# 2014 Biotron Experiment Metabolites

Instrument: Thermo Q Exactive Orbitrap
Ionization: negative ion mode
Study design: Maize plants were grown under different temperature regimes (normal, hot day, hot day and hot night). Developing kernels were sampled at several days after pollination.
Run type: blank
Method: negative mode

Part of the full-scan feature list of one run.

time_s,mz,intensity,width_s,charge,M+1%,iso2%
4,155.0362,4.5e5,3,-,-,-
4,143.0361,3.7e5,3,-,-,-
4,157.0517,2.3e5,3,-,-,-
4,118.0157,6.0e7,1,-,-,-
4,127.0261,2.6e7,1,-,-,-
4,93.0203,1.6e7,1,-,-,-
4,136.0263,1.5e7,1,-,-,-
4,117.0206,1.4e7,1,-,-,-
4,90.0093,9.3e6,1,-,-,-
4,142.0159,9.0e6,1,-,-,-
4,160.0373,8.4e6,1,-,-,-
4,108.0314,7.7e6,1,-,-,-
4,145.0267,7.6e6,1,-,-,-
4,94.0043,7.1e6,1,-,-,-
4,107.0361,6.5e6,1,-,-,-
4,161.0217,6.1e6,1,-,-,-
4,132.0315,5.8e6,1,-,-,-
4,112.0150,5.6e6,1,-,-,-
4,135.0424,5.3e6,1,-,-,-
4,120.0315,4.4e6,1,-,-,-
4,137.0104,4.0e6,1,-,-,-
4,111.0311,4.0e6,1,-,-,-
4,150.0419,3.8e6,1,-,-,-
4,159.0424,3.7e6,1,-,-,-
4,128.0104,3.6e6,1,-,-,-
4,160.0263,3.2e6,1,-,-,-
4,146.0107,2.9e6,1,-,-,-
4,109.0155,2.6e6,1,-,-,-
4,121.0154,2.5e6,1,-,-,-
4,174.0530,2.5e6,1,-,-,-
4,154.0370,2.5e6,1,-,-,-
4,133.0268,2.5e6,1,-,-,-
4,131.0363,2.4e6,1,1,1,1
4,144.0313,2.4e6,1,-,-,-
4,169.0477,2.2e6,1,-,-,-
4,163.0370,2.2e6,1,-,-,-
4,135.0312,2.0e6,1,-,-,-
4,155.0209,2.0e6,1,-,-,-
4,134.0109,2.0e6,1,-,-,-
4,145.0155,1.9e6,1,-,-,-
4,147.0423,1.9e6,1,-,-,-
4,106.0408,1.9e6,1,-,-,-
4,141.0205,1.8e6,1,1,15,-
4,184.0375,1.8e6,1,-,-,-
4,108.0202,1.7e6,1,-,-,-
4,156.0313,1.7e6,1,-,-,-
4,134.0472,1.6e6,1,-,-,-
4,123.0312,1.5e6,1,-,-,-
4,169.0268,1.4e6,1,-,-,-
4,146.0471,1.4e6,1,-,-,-
4,162.0420,1.3e6,1,-,-,-
4,120.0202,1.3e6,3,-,-,-
4,126.0308,1.3e6,1,-,-,-
4,171.0421,1.1e6,1,-,-,-
4,158.0470,1.1e6,1,-,-,-
4,148.0264,1.1e6,1,-,-,-
4,174.0421,1.0e6,1,-,-,-
4,83.0245,1.0e6,1,-,-,-
4,149.0579,1.0e6,1,-,-,-
4,159.0311,9.8e5,1,-,-,-
4,122.0472,9.7e5,1,-,-,-
4,84.0197,9.7e5,1,-,-,-
4,122.0360,9.3e5,1,-,-,-
4,125.0469,9.3e5,1,-,-,-
4,170.0219,9.2e5,1,-,-,-
4,119.0362,9.1e5,1,-,-,-
4,133.0156,9.0e5,1,-,-,-
4,183.0422,9.0e5,1,-,-,-
4,121.0520,8.9e5,1,-,-,-
4,147.0310,8.8e5,1,-,-,-
4,172.0377,8.4e5,1,-,-,-
4,124.0264,8.4e5,1,-,-,-
4,124.0152,8.3e5,1,-,-,-
4,161.0580,8.3e5,1,-,-,-
4,186.0531,8.1e5,1,-,-,-
4,173.0577,8.1e5,1,-,-,-
4,198.0531,7.9e5,1,-,-,-
4,167.0211,7.7e5,1,-,-,-
4,82.0405,7.6e5,1,-,-,-
4,96.0199,7.5e5,1,-,-,-
4,134.0359,7.1e5,1,-,-,-
4,138.0419,6.6e5,1,-,-,-
4,109.9994,6.5e5,1,-,-,-
4,162.0533,6.5e5,1,-,-,-
4,110.0358,6.3e5,1,-,-,-
4,149.0468,5.3e5,1,-,-,-
4,169.0368,5.2e5,2,-,-,-
4,185.0576,4.8e5,1,-,-,-
4,144.0203,4.8e5,1,-,-,-
4,168.0314,4.7e5,1,-,-,-
4,184.0262,4.7e5,1,-,-,-
4,186.0416,4.6e5,1,-,-,-
4,133.0519,4.6e5,1,-,-,-
4,170.0472,4.6e5,1,-,-,-
4,110.0470,4.5e5,1,-,-,-
4,172.0264,4.2e5,1,-,-,-
4,152.0105,4.2e5,2,-,-,-
4,157.0268,3.9e5,1,-,-,-
4,138.0307,3.8e5,1,-,-,-
4,124.0516,3.0e5,1,-,-,-
